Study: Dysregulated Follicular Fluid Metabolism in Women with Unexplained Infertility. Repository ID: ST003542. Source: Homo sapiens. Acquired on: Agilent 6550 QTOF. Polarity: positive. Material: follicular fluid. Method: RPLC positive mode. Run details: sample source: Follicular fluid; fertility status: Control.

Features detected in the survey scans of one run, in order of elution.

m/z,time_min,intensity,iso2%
222.1095,2.58,1.8e3,-
151.0805,2.58,1.5e3,-
303.1323,2.58,1.2e3,-
308.1552,2.58,8.7e2,-
110.0985,2.58,8.4e2,-
316.0105,2.58,8.1e2,-
125.0210,2.58,5.4e2,-
157.9706,2.58,5.3e2,-
270.1413,2.64,3.1e4,3
279.1400,2.64,1.1e4,-
292.1226,2.64,3.9e3,-
224.1336,2.64,8.2e2,-
269.0423,2.64,7.4e2,-
199.1045,2.72,5.7e3,-
223.1022,2.72,3.4e3,-
206.9840,2.72,1.2e3,-
100.0370,2.72,6.3e2,-
246.1831,2.78,1.7e3,-
633.4071,2.78,1.4e3,-
191.0689,2.78,1.3e3,-
107.0668,2.78,9.6e2,-
237.0324,2.78,9.3e2,-
268.0020,2.78,8.0e2,-
133.9733,2.78,6.5e2,-
105.0353,2.85,3.2e3,-
157.0147,2.85,2.0e3,-
273.0107,2.85,6.6e2,-
203.0802,2.85,5.8e2,-
306.1882,2.90,3.5e3,-
253.1260,2.90,2.2e3,-
141.9567,2.90,1.8e3,-
286.1187,2.90,1.5e3,-
217.0124,2.90,1.2e3,-
172.1661,2.90,9.1e2,-
224.0650,2.90,8.2e2,-
161.9949,2.90,5.5e2,-
224.1045,2.90,4.9e2,-
116.1054,2.98,5.1e3,-
133.0838,2.98,4.2e3,-
181.0930,2.98,3.5e3,-
245.0937,2.98,2.0e3,-
176.1254,2.98,1.8e3,-
172.0141,2.98,1.3e3,-
157.1002,2.98,1.2e3,-
102.0526,2.98,1.1e3,-
172.1501,2.98,6.8e2,-
195.1192,3.04,2.8e4,-
197.1250,3.04,1.0e4,-
121.0228,3.04,1.8e3,-
242.1312,3.04,1.2e3,-
170.1208,3.04,9.2e2,-
118.9916,3.04,5.8e2,-
345.2700,3.09,3.4e3,-
245.1450,3.09,1.7e3,-
301.2190,3.09,1.4e3,-
101.0943,3.09,1.3e3,-
287.1918,3.09,1.3e3,-
390.2334,3.09,1.2e3,-
152.0139,3.09,1.0e3,-
223.0686,3.09,7.9e2,-
250.7998,3.09,5.6e2,-
102.9462,3.09,5.4e2,-
439.3243,3.17,2.5e4,34
165.0288,3.17,1.8e4,4
145.1304,3.17,6.6e3,-
138.0891,3.17,4.0e3,-
196.0941,3.17,1.3e3,-
211.0180,3.17,8.7e2,-
208.9529,3.17,8.4e2,-
395.2737,3.17,7.8e2,-
238.0303,3.17,6.9e2,-
310.7553,3.17,6.3e2,-
224.1588,3.17,4.7e2,-
315.0102,3.22,2.9e3,-
148.9426,3.22,2.6e3,-
187.0089,3.22,2.3e3,-
225.0604,3.22,8.3e2,-
223.0935,3.22,7.8e2,-
145.0324,3.22,7.1e2,-
448.3111,3.22,6.9e2,-
195.0320,3.22,6.7e2,-
269.1237,3.28,2.9e3,-
257.0406,3.28,2.7e3,-
205.1854,3.28,2.6e3,-
157.0693,3.28,1.7e3,-
199.9981,3.28,1.3e3,-
127.1200,3.28,9.4e2,-
189.0351,3.28,8.8e2,-
285.0965,3.28,7.4e2,-
284.1632,3.28,5.0e2,-
223.0647,3.28,4.9e2,-
184.1666,3.33,4.6e3,-
300.1404,3.33,1.6e3,-
218.0201,3.33,1.3e3,-
189.9686,3.33,1.3e3,-
250.1532,3.33,7.0e2,-
276.9753,3.33,6.8e2,-
145.9637,3.33,4.9e2,-
186.1458,3.39,8.2e3,-
214.9687,3.39,8.8e2,-
112.9768,3.39,8.2e2,-
191.0117,3.44,6.5e3,-
222.1430,3.44,2.8e3,-
269.1442,3.44,2.1e3,-
137.0217,3.44,1.7e3,-
144.9798,3.44,1.4e3,-
157.9730,3.44,6.0e2,-
376.8943,3.44,5.5e2,-
230.1827,3.50,1.7e4,-
493.2753,3.50,6.8e2,-
143.0709,3.56,1.9e4,-
107.0428,3.56,1.5e4,-
142.0627,3.56,1.0e4,-
113.9622,3.56,3.3e3,-
144.0420,3.56,2.0e3,-
190.9293,3.56,1.1e3,-
232.0374,3.56,5.3e2,-
170.0572,3.61,2.9e4,-
301.1218,3.61,2.4e4,-
140.0511,3.61,1.1e3,-
156.9754,3.61,6.1e2,-
208.9807,3.61,4.9e2,-
117.0556,3.66,2.1e4,-
115.0525,3.66,1.7e4,-
160.0735,3.66,5.2e3,-
277.1224,3.66,3.5e3,-
139.9859,3.66,1.9e3,-
149.0683,3.66,1.2e3,-
296.1630,3.66,1.0e3,-
132.0427,3.66,9.9e2,-
145.0472,3.66,9.0e2,-
133.9850,3.66,8.0e2,-
249.0331,3.66,7.9e2,-
171.0174,3.66,7.7e2,-
230.1364,3.66,7.3e2,-
155.0361,3.66,6.4e2,-
280.1460,3.66,6.3e2,-
134.9675,3.72,3.7e3,-
226.1422,3.72,1.2e3,-
124.0386,3.72,8.9e2,-
270.1865,3.72,8.1e2,-
368.7128,3.72,5.3e2,-
193.1161,3.78,3.3e4,-
201.1074,3.78,1.3e4,-
132.9708,3.78,9.2e3,-
185.0633,3.78,9.1e3,-
130.9770,3.78,6.0e3,-
117.0209,3.78,4.4e3,-
134.0788,3.78,2.8e3,-
202.1059,3.78,2.4e3,-
192.0130,3.78,1.5e3,-
257.1449,3.78,1.3e3,-
134.0585,3.78,1.3e3,-
104.0146,3.78,1.2e3,-
198.0026,3.78,9.1e2,-
250.1493,3.78,8.8e2,-
322.1508,3.78,7.2e2,-
306.7603,3.78,5.8e2,-
157.0962,3.86,7.3e3,-
107.5428,3.86,2.8e3,-
200.0691,3.86,2.0e3,-
141.0530,3.86,1.7e3,-
251.1253,3.86,1.4e3,-
136.5636,3.86,1.1e3,-
121.0365,3.86,9.6e2,-
189.0178,3.86,7.5e2,-
218.1711,3.91,2.6e4,-
407.1835,3.91,2.0e4,-
191.0275,3.91,1.9e4,12
131.9913,3.91,3.9e3,-
159.0631,3.91,3.6e3,-
178.0863,3.91,3.3e3,-
199.0931,3.91,2.9e3,-
247.1049,3.91,2.9e3,-
186.0639,3.91,2.6e3,-
228.2035,3.91,2.5e3,-
309.2342,3.91,2.4e3,-
174.0010,3.91,1.9e3,-
216.1575,3.91,1.8e3,-
226.1022,3.91,1.6e3,-
183.1451,3.91,1.4e3,-
130.1200,3.91,1.4e3,-
108.0469,3.91,1.3e3,-
274.1971,3.91,1.3e3,-
278.1832,3.91,1.3e3,-
262.1600,3.91,1.3e3,-
176.0693,3.91,1.1e3,-
163.0507,3.91,9.4e2,-
132.8878,3.91,8.5e2,-
168.0486,3.91,8.3e2,-
133.9695,3.91,8.1e2,-
207.0784,3.91,7.9e2,-
222.1093,3.91,7.9e2,-
260.1455,3.99,3.1e4,-
171.1467,3.99,2.3e4,-
289.1221,3.99,1.7e4,-
228.1584,3.99,1.1e4,-
385.2022,3.99,5.0e3,-
264.1324,3.99,4.7e3,-
376.2279,3.99,4.5e3,-
